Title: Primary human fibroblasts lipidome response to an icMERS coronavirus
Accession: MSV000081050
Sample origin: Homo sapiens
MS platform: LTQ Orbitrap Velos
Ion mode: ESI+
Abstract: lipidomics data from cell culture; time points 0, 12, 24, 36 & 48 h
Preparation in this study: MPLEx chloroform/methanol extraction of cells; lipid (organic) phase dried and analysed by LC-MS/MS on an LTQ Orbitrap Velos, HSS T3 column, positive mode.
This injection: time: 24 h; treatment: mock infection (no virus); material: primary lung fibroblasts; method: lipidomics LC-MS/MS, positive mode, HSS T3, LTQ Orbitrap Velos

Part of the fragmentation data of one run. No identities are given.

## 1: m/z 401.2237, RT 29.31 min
strong (>30%): 401.2235
medium (5-30%): 312.2976 345.1612 346.1643
weak (<5%): 283.2630 289.0989 290.1021 311.2942 313.2999

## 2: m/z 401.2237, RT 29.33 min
strong (>30%): 345.2205 346.2173
medium (5-30%): 194.1459 283.2764 311.3151 358.2361 384.3960 385.4119
weak (<5%): 174.1391 197.1490 202.1178 239.0697 247.2397 248.2197 289.2363 303.3286 342.2175 364.4138 365.4186 366.4263 371.3673 383.4263

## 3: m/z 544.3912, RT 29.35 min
strong (>30%): 485.4512 488.3701 497.3277 509.4014 526.5046 527.4416
medium (5-30%): 308.1848 311.2939 355.3394 434.3611 440.2670 457.4929 459.9005 463.4993 465.5340 479.3586 481.3929 484.4119 501.4914 528.1335 533.5336 535.3779

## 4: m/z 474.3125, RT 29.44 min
strong (>30%): 418.2935 457.3357
medium (5-30%): 362.2119
weak (<5%): 325.3248 331.1868 456.2180 466.0270

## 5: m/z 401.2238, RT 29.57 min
strong (>30%): 311.2940 401.2234
medium (5-30%): 312.2977 345.1613
weak (<5%): 289.0977 383.3302

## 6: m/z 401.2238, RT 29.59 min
strong (>30%): 311.3123 345.1772 383.2933
medium (5-30%): 312.3033 346.2080 384.3194
weak (<5%): 167.1231 193.1345 233.1552 289.1494 301.2556 313.1848 327.1881 339.3394 355.3195 356.7593 365.4299 393.2746

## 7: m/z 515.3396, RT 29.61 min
strong (>30%): 459.4012 497.5481
medium (5-30%): 321.3370 325.3739 344.6979 351.2782 359.7582 389.3187 410.3535 413.2292 430.2947 437.5192 439.4243 441.4604 455.4302 456.3168 469.3583 471.5670 481.4848 496.7166 498.5563 507.1825

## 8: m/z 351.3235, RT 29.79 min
strong (>30%): 315.3552 333.3414
medium (5-30%): 109.0797 121.1513 123.0609 137.0392 165.1550 169.1809 191.1253 211.1816 231.2263 235.1972 239.0889 293.2881 295.3344 305.1880 321.2268 323.2914 334.2907
weak (<5%): 249.0384 277.1035 309.1877

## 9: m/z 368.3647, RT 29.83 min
strong (>30%): 295.3017 340.3937 350.4333
medium (5-30%): 94.9982 106.0579 115.0805 123.0494 165.1387 186.1805 224.1899 289.2253 294.2904 307.3750 310.3096 311.1458 313.3534 326.1956 333.3842 351.2382
weak (<5%): 125.0938 192.0771 276.2903

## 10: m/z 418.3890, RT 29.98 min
strong (>30%): 130.9528
medium (5-30%): 95.0320 109.0557 112.9825 139.1181 400.4010 401.3851
weak (<5%): 99.1235 106.9201 111.0730 125.0465 149.1248 153.1675 169.2025 181.1900 191.1814 192.2188 193.1927 207.1704 317.3767 343.2303 345.2367

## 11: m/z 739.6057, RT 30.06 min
strong (>30%): 399.4413 521.6037 637.3506 658.6085 665.4813 680.5518 721.6356
medium (5-30%): 183.9631 331.1696 349.3386 382.1711 431.3551 457.5165 553.4858 585.1437 589.5444 652.7625 654.4289 655.4413 681.6920 710.3705 722.6459

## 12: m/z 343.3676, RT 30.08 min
strong (>30%): 240.2869 269.3099 311.3307
medium (5-30%): 82.0880 96.0569 109.0271 111.1111 112.1291 125.0722 135.1529 146.1031 151.1862 177.0403 179.2027 217.1776 225.2397 227.1465 241.1792 243.2579 249.3014 250.3072 293.2907

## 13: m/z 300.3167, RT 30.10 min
strong (>30%): 198.0646 272.2188 282.1858 283.2158 284.2507
medium (5-30%): 110.0367 113.1232 130.0736 169.9986 212.1353 240.0795 264.1819 297.3206

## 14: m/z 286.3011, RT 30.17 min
strong (>30%): 104.0862 201.1810 224.2711 242.2249 244.1438 251.2231 268.3240 269.2618
medium (5-30%): 83.0127 102.0767 106.9162 131.0555 132.0533 137.0014 153.0137 168.0893 171.0559 173.1156 199.9526 216.2317 229.1842 238.7696

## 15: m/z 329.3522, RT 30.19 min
strong (>30%): 251.0066 253.0020 311.2831
medium (5-30%): 176.9762 181.0224 199.1098 203.1407 209.1737 238.1936 255.1995 269.1539 273.1758 283.3473 297.2457
weak (<5%): 137.1080 175.1519 217.1445 243.1394 245.1546 271.1116 285.2419 299.2274

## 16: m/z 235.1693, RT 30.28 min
strong (>30%): 118.1212 189.2119 203.1631 217.2250
medium (5-30%): 105.0788 123.0171 125.0181 135.0926 137.0726 147.1032 165.1389 177.0453 179.1564 180.1267 191.1856 193.0246
weak (<5%): 194.0497

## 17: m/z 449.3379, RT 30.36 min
strong (>30%): 431.4679
medium (5-30%): 125.0218 151.1556 165.1243 227.2892 336.7852 365.3374 375.3644 376.4548 389.4571 404.4770 413.4940 414.4404 432.7939
weak (<5%): 109.0219 163.2123 261.2572 281.3531 307.3463 361.6583 381.4575 421.4905

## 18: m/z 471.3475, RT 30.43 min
strong (>30%): 345.2450
medium (5-30%): 205.1966 233.1970 251.1618 453.4115
weak (<5%): 331.3192

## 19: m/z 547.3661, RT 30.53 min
strong (>30%): 529.4626
medium (5-30%): 276.2723 279.1768 291.3069 339.1454 349.8872 363.4038 375.2751 400.3531 411.3689 414.3372 428.4834 429.3754 487.5446 488.4559 489.5516 491.3158 498.4963 511.4079 513.5472 522.4643 530.3620

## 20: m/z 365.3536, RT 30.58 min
strong (>30%): 347.3438
medium (5-30%): 109.0589 149.0971 153.1813 155.1153 163.1060 179.1936 207.1361 239.1918 249.1358 268.2820 277.3070 279.2562 289.3354 305.1869 309.3160 323.3457 348.2936
weak (<5%): 137.0423 165.1798 177.2185 231.2513

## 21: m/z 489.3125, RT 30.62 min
strong (>30%): 377.1876 378.1907
medium (5-30%): 321.1244 322.1281 434.2529
weak (<5%): 433.2503

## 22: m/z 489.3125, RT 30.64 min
strong (>30%): 434.2924
medium (5-30%): 378.3269 433.3231 473.3936
weak (<5%): 377.2332 472.4152

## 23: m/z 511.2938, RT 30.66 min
strong (>30%): 275.1155 481.4558 493.5609 494.5852
medium (5-30%): 227.2155 261.2585 266.1879 325.0979 361.1324 399.0785 401.3282 413.4377 423.4191 450.4602 451.4454 453.5234 467.6758 469.0804 471.3317 475.5473 482.4093 502.9687

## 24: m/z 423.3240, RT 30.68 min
strong (>30%): 405.4313
medium (5-30%): 195.1756 297.0650 349.3055 367.4015 377.4360 378.3985 381.3218 387.3920 406.4557 415.1859
weak (<5%): 125.0918 163.1308 227.1106 239.1763 319.3308 321.3704 341.6627 364.2728 365.4504 368.0406 379.4311

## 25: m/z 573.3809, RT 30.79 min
strong (>30%): 458.3637 513.2488 528.4155 529.4849 538.6271 555.6685 561.7350
medium (5-30%): 218.8565 221.1434 230.2218 236.2656 317.1774 353.0044 361.4320 469.5288 473.7789 489.2462 524.7267 537.8288 541.4335 554.5155 556.4047

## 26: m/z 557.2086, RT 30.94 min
strong (>30%): 183.1732 539.5773 540.3863
medium (5-30%): 340.0346 538.4622
weak (<5%): 133.0341 221.1682 323.2979 472.3432 497.4187 499.4847 546.4507

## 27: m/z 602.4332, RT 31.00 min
strong (>30%): 515.4853
medium (5-30%): 151.1252 351.1792 356.4107 388.4228 437.6615 484.3921 505.4458 513.8367 529.0198 539.6415 542.5638 543.3804 544.4810 555.4339 556.9615 558.3514 559.4268 583.8829 584.7681 585.5797 593.7102

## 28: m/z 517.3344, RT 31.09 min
strong (>30%): 404.2062 405.2094 461.2719
medium (5-30%): 348.1439 349.1467 403.2031 460.2692 517.3345
weak (<5%): 347.1398

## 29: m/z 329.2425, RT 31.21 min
strong (>30%): 251.0898 253.0598 311.1206
medium (5-30%): 135.1555 174.9921 185.1394 197.1615 210.8701 219.1331 231.1945 251.9735 255.2376 269.1724 273.2180 285.3442 287.9239 312.3561 320.3254
weak (<5%): 99.0299 159.1045 283.2015 293.1277

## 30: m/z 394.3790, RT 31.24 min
strong (>30%): 376.4305 377.4102
medium (5-30%): 149.0933 182.1890 236.2579 349.3615 352.4143 353.2732 359.4255
weak (<5%): 90.0713 123.1205 137.1599 151.0980 205.0389 210.2444 221.1824 287.2303 291.2568 308.3656 320.3747 322.3831 351.2507
